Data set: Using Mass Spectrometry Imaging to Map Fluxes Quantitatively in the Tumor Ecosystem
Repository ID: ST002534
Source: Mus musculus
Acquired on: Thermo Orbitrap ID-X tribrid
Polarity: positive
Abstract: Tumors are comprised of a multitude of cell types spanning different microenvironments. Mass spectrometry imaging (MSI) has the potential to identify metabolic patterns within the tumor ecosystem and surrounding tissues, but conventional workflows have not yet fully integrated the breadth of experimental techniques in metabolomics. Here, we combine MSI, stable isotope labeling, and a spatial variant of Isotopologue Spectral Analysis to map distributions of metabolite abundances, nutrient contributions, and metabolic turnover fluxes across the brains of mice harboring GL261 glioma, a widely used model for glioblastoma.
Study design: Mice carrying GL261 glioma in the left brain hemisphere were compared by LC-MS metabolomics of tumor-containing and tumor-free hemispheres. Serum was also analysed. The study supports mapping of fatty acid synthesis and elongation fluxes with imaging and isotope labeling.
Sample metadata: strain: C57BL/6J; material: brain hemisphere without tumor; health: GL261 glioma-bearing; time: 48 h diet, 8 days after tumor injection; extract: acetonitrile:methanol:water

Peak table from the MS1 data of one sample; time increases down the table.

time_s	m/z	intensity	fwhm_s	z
789	277.089	3.8e3	25	-
789	151.096	3.6e3	25	-
789	600.828	2.9e3	21	-
789	424.854	2.5e3	9	-
791	138.091	1.3e4	9	-
791	131.118	7.7e3	11	-
791	123.080	5.3e3	10	-
791	257.948	3.9e3	33	-
791	299.110	2.3e3	31	-
792	168.945	5.8e4	15	1
792	144.927	1.5e4	19	-
792	128.949	1.3e4	21	-
792	123.964	1.2e4	27	-
792	696.820	5.2e3	11	-
792	359.888	4.3e3	13	-
792	780.803	4.1e3	11	-
792	667.792	3.3e3	13	-
792	844.775	2.8e3	9	-
794	326.874	4.8e4	25	-
794	274.903	2.5e4	9	-
794	370.863	1.8e4	25	-
794	173.476	1.4e4	11	-
794	738.812	1.4e4	15	-
794	274.900	8.5e3	11	-
794	581.838	7.8e3	13	-
794	800.812	7.3e3	17	-
794	603.819	6.9e3	11	-
794	519.838	6.6e3	15	-
794	550.838	6.1e3	9	-
794	539.846	5.7e3	11	-
794	286.876	5.6e3	9	-
794	446.835	4.9e3	11	-
794	718.802	4.6e3	13	-
794	707.811	4.1e3	15	-
794	720.776	4.0e3	19	-
794	393.864	3.9e3	9	-
794	649.811	3.8e3	15	-
794	236.073	3.7e3	13	-
794	802.783	2.9e3	11	-
794	222.939	2.7e3	29	-
796	208.939	5.6e4	15	-
796	402.883	5.3e4	15	1
796	530.829	4.1e4	13	-
796	486.839	3.6e4	15	1
796	570.847	3.6e4	15	-
796	676.812	2.8e4	15	-
796	654.830	2.6e4	15	-
796	454.846	1.4e4	23	-
796	716.830	1.2e4	15	-
796	548.865	9.7e3	15	-
796	464.883	8.6e3	13	-
796	822.794	8.4e3	11	-
796	435.855	8.3e3	17	-
796	760.794	7.7e3	13	-
796	592.803	7.6e3	15	-
796	314.903	6.3e3	11	-
796	541.819	6.3e3	15	-
796	432.838	6.1e3	21	-
796	634.820	6.1e3	11	-
796	466.856	6.0e3	9	-
796	665.820	5.6e3	9	-
796	687.801	5.3e3	11	-
796	884.793	4.4e3	11	-
796	694.847	4.3e3	11	-
796	576.819	3.7e3	13	-
796	99.066	3.6e3	21	-
796	612.837	3.4e3	13	-
796	123.100	2.9e3	9	-
796	498.809	2.8e3	17	-
796	104.008	2.4e3	9	-
796	660.802	2.3e3	9	-
798	340.876	6.6e4	11	-
798	318.900	4.9e4	15	-
798	508.847	4.1e4	15	-
798	486.865	3.6e4	15	-
798	592.830	3.5e4	15	-
798	234.912	3.4e4	13	-
798	392.845	2.8e4	25	-
798	242.913	2.6e4	27	-
798	614.811	2.5e4	15	-
798	552.811	2.4e4	15	-
798	380.867	2.1e4	11	-
798	264.895	1.7e4	23	-
798	632.848	1.6e4	15	-
798	358.893	1.4e4	13	-
798	698.793	1.4e4	15	-
798	252.928	1.4e4	15	-
798	636.793	1.1e4	15	-
798	129.955	1.0e4	13	-
798	424.855	8.3e3	7	1
798	208.935	7.7e3	13	-
798	242.911	7.7e3	23	-
798	516.846	6.9e3	25	-
798	220.930	6.0e3	33	-
798	561.829	5.4e3	17	-
798	143.068	5.4e3	13	-
798	782.776	5.2e3	13	-
798	526.883	4.8e3	17	-
798	319.895	4.7e3	13	-
798	623.829	4.6e3	15	-
798	68.727	4.4e3	13	-
798	658.775	4.3e3	15	-
798	656.802	3.9e3	15	-
798	199.180	3.9e3	25	-
798	326.867	3.6e3	19	-
798	380.900	3.4e3	13	-
798	410.856	3.3e3	21	-
798	244.921	2.8e3	21	-
798	147.984	2.5e3	74	-
798	85.220	2.4e3	7	-
798	168.985	2.3e3	13	-
798	625.802	2.3e3	13	-
800	202.925	2.1e4	33	-
800	184.919	1.3e4	9	-
800	538.828	1.1e4	25	-
800	280.914	1.0e4	31	-
800	202.921	8.5e3	15	-
800	72.081	8.0e3	9	-
800	89.060	6.9e3	17	-
800	302.896	6.3e3	27	-
800	224.906	5.9e3	29	-
800	348.881	5.7e3	25	-
800	380.864	5.6e3	17	-
800	268.893	5.5e3	23	-
800	296.918	5.3e3	15	-
800	304.891	5.2e3	13	-
800	128.946	5.0e3	19	-
800	103.956	4.9e3	42	-
800	113.071	4.8e3	29	-
800	324.878	4.3e3	17	-
800	645.811	3.8e3	13	-
800	432.864	3.4e3	23	-
800	154.123	3.3e3	146	-
800	610.866	2.7e3	13	-
800	215.125	2.5e3	13	-
802	122.096	5.8e4	29	-
802	220.932	2.6e4	11	-
802	299.959	5.9e3	38	-
802	158.154	5.9e3	8	-
802	113.107	5.1e3	17	-
804	356.856	5.6e4	10	1
804	396.849	2.7e4	9	-
804	462.820	1.6e4	8	-
804	132.076	1.3e4	6	-
804	90.091	1.2e4	11	-
804	440.839	9.9e3	8	-
804	78.956	9.7e3	8	-
804	524.821	9.0e3	8	-
804	290.879	8.9e3	9	-
804	103.075	7.0e3	25	-
804	292.882	6.7e3	10	-
804	100.076	6.3e3	21	-
804	95.060	6.0e3	43	-
804	502.813	5.6e3	9	-
804	418.856	5.4e3	9	-
804	586.821	4.9e3	11	-
804	692.786	4.3e3	8	-
804	116.143	4.0e3	53	-
804	96.044	3.4e3	31	-
804	116.002	3.1e3	12	-
804	115.123	2.7e3	57	-
804	199.957	2.7e3	50	-
806	302.855	2.0e4	8	-
806	200.893	1.6e4	6	-
806	342.847	1.1e4	8	-
806	252.890	9.9e3	10	-
806	224.912	9.5e3	8	-
806	194.084	8.9e3	8	-
806	139.123	8.1e3	38	-
806	104.071	7.1e3	15	-
806	408.819	6.1e3	8	-
806	334.874	6.0e3	11	-
806	470.820	4.9e3	8	-
806	186.918	4.8e3	8	-
806	100.112	3.8e3	23	-
806	202.228	3.1e3	78	-
807	306.858	6.2e4	8	-
807	122.096	5.8e4	8	-
807	258.891	3.5e4	10	-
807	280.873	3.3e4	10	-
807	372.830	2.9e4	8	-
807	84.911	2.2e4	15	-
807	412.823	1.5e4	8	-
807	318.829	1.4e4	10	-
807	268.864	1.1e4	10	-
807	86.909	8.2e3	14	-
809	94.929	4.8e4	10	-
809	322.832	4.5e4	8	-
809	200.894	4.4e4	6	-
809	78.956	3.9e4	8	-
809	236.909	3.5e4	14	-
809	388.804	2.0e4	8	-
809	296.847	2.0e4	8	-
809	404.778	1.5e4	10	-
809	324.830	1.0e4	8	-
809	374.795	7.8e3	8	-
809	88.076	5.6e3	16	-
809	99.067	3.4e3	17	-
809	84.911	3.3e3	21	-
809	238.907	3.2e3	8	-
811	338.806	4.7e4	8	-
811	274.865	4.6e4	12	-
811	250.051	3.6e4	34	-
811	284.838	1.8e4	8	-
811	420.752	1.4e4	10	-
811	334.803	1.4e4	8	-
811	340.804	1.1e4	8	-
811	382.796	9.1e3	10	-
811	482.753	8.1e3	8	-
811	177.878	6.4e3	6	-
811	83.060	5.5e3	8	-
811	276.863	5.4e3	10	-
811	422.750	5.3e3	8	-
811	390.769	5.2e3	8	-
811	296.888	4.0e3	12	-
811	84.044	3.1e3	12	-
811	544.753	2.4e3	10	-
813	216.868	5.5e4	14	-
813	300.812	2.8e4	14	-
813	312.821	2.8e4	28	-
813	180.871	1.5e4	8	-
813	356.778	1.4e4	18	-
813	398.770	1.4e4	16	-
813	218.866	1.2e4	14	-
813	123.964	1.1e4	12	-
813	560.727	6.0e3	14	-
813	314.780	5.9e3	8	-
813	86.060	5.6e3	14	-
813	314.819	5.6e3	10	-
813	520.708	4.1e3	14	-
813	400.768	4.0e3	18	-
813	164.898	3.4e3	12	-
813	146.165	3.4e3	42	-
813	492.692	3.3e3	12	-
813	460.770	2.7e3	18	-
813	412.777	2.5e3	20	-
813	112.076	2.3e3	63	-
813	358.776	2.3e3	12	-
815	354.780	4.6e4	16	-
815	436.726	1.5e4	16	-
815	498.726	1.1e4	14	-
815	114.091	8.1e3	21	-
815	536.682	7.4e3	14	-
815	158.154	6.9e3	48	-
815	660.683	6.1e3	16	-
815	598.683	5.4e3	16	-
815	760.639	4.5e3	16	-
815	500.724	3.9e3	14	-
815	698.639	3.7e3	14	-
815	578.699	3.5e3	14	-
815	700.637	3.4e3	8	-
815	662.681	3.1e3	10	-
815	203.139	3.0e3	36	-
815	550.689	2.9e3	18	-
815	276.831	2.7e3	10	-
815	222.149	2.6e3	59	-
815	562.724	2.4e3	10	-
815	179.035	2.4e3	16	-
815	75.055	2.4e3	104	-
817	180.871	2.4e4	10	-
817	132.077	1.1e4	8	-
817	104.107	8.2e3	18	-
817	476.744	5.8e3	14	-
817	374.750	4.7e3	12	-
817	243.981	4.4e3	18	-
817	636.638	3.0e3	14	-
817	574.638	2.4e3	14	-
819	96.928	6.7e4	10	-
819	316.786	5.3e4	14	-
819	370.754	5.3e4	16	-
819	232.842	4.9e4	14	-
819	372.752	2.4e4	14	-
819	176.871	1.9e4	16	-
819	234.840	1.6e4	14	-
819	514.700	1.4e4	14	-
819	96.927	1.2e4	14	-
819	416.742	1.1e4	12	-
819	576.701	1.1e4	14	-
819	676.657	8.3e3	12	-
819	368.749	8.0e3	18	-
819	678.655	6.9e3	14	-
819	454.698	6.3e3	12	-
819	103.956	6.0e3	24	-
819	89.060	6.0e3	24	-
819	376.788	5.9e3	16	-
819	438.724	5.1e3	14	-
819	638.701	4.9e3	14	-
819	616.655	4.5e3	10	-
819	105.045	4.2e3	10	-
819	277.095	3.8e3	36	-
819	111.092	3.4e3	20	-
819	778.612	3.4e3	12	-
819	714.613	3.3e3	12	-
819	504.662	2.8e3	14	-
819	816.568	2.8e3	10	-
819	250.843	2.7e3	16	-
819	90.055	2.6e3	34	-
819	652.612	2.6e3	10	-
819	98.926	2.5e3	10	-
821	328.795	4.8e4	20	-
821	138.091	2.0e4	30	1
821	414.744	1.8e4	16	-
821	292.837	1.7e4	20	-
821	254.881	1.6e4	24	-
821	452.700	1.3e4	16	-
821	466.707	9.2e3	16	-
821	428.751	8.4e3	16	-
821	516.698	7.8e3	14	-
821	312.862	7.6e3	20	-
821	318.784	7.6e3	14	-
821	614.656	7.3e3	12	-
821	552.656	6.4e3	12	-
821	350.818	4.8e3	20	-
821	370.746	4.6e3	16	-
821	112.050	4.6e3	26	-
821	96.044	4.1e3	24	-
821	554.654	3.9e3	12	-
821	468.705	3.9e3	14	-
821	235.913	3.8e3	37	-
821	233.915	3.4e3	57	-
821	315.084	3.1e3	22	-
821	776.613	3.1e3	12	-
821	128.082	3.1e3	43	-
821	640.699	3.1e3	8	-
821	478.742	2.9e3	12	-
821	75.100	2.8e3	18	-
821	194.877	2.4e3	18	-
823	366.751	2.2e4	18	-
823	212.092	1.4e4	16	-
823	330.793	1.4e4	20	-
823	98.984	1.1e4	23	-
823	123.964	1.0e4	8	-
823	114.091	7.5e3	12	-
823	100.076	7.1e3	8	-
823	86.060	6.4e3	10	-
823	422.717	6.0e3	18	-
823	84.044	4.3e3	8	-
823	99.055	3.9e3	42	-
823	234.872	3.9e3	24	-
823	566.663	3.9e3	14	-
823	628.663	3.5e3	14	-
823	424.715	3.2e3	14	-
823	273.922	3.2e3	18	-
823	666.620	3.2e3	12	-
823	328.789	3.2e3	18	-
823	650.646	3.0e3	16	-
823	179.035	2.5e3	12	-
823	388.774	2.4e3	16	-
823	124.059	2.3e3	45	-
825	122.096	6.2e4	24	-
825	315.933	6.6e3	26	-
825	450.733	5.4e3	20	-
825	111.055	4.7e3	71	-
825	93.045	3.4e3	43	-
825	612.690	2.7e3	16	-
825	430.749	2.5e3	14	-
825	146.081	2.4e3	36	-
825	642.671	2.3e3	14	-
827	158.961	6.1e4	20	-
827	406.743	7.8e3	24	-
827	542.715	5.9e3	16	-
827	130.966	4.3e3	62	-
827	113.071	3.8e3	16	-
827	116.002	3.3e3	24	-
827	408.741	2.5e3	20	-
827	134.012	2.3e3	24	-
829	350.777	1.7e4	24	-
829	466.803	1.3e4	16	-
829	504.759	9.0e3	14	-
829	352.775	4.8e3	24	-
829	251.054	3.6e3	26	-
829	468.801	3.2e3	12	-
829	564.697	3.0e3	12	-
829	110.071	3.0e3	32	-
829	141.051	2.8e3	24	-
829	388.762	2.8e3	10	-
829	350.806	2.7e3	16	-
831	72.081	8.3e3	20	-
831	131.118	8.2e3	47	-
831	526.741	7.8e3	12	-
831	312.850	4.6e3	12	-
831	214.924	3.4e3	24	-
831	216.925	2.8e3	38	-
831	238.907	2.7e3	16	-
833	214.927	3.5e4	32	-
833	81.045	2.2e4	51	-
833	296.847	1.8e4	12	-
833	488.785	1.2e4	10	-
833	87.044	1.1e4	16	-
833	334.803	9.9e3	12	-
833	510.767	7.4e3	8	-
833	80.049	7.1e3	40	-
833	604.811	4.5e3	10	-
833	123.100	4.2e3	44	-
833	334.831	4.2e3	10	-
833	292.904	3.9e3	22	-
833	470.803	3.3e3	12	-
833	492.785	2.8e3	10	-
833	334.844	2.6e3	16	-
833	198.124	2.4e3	44	-
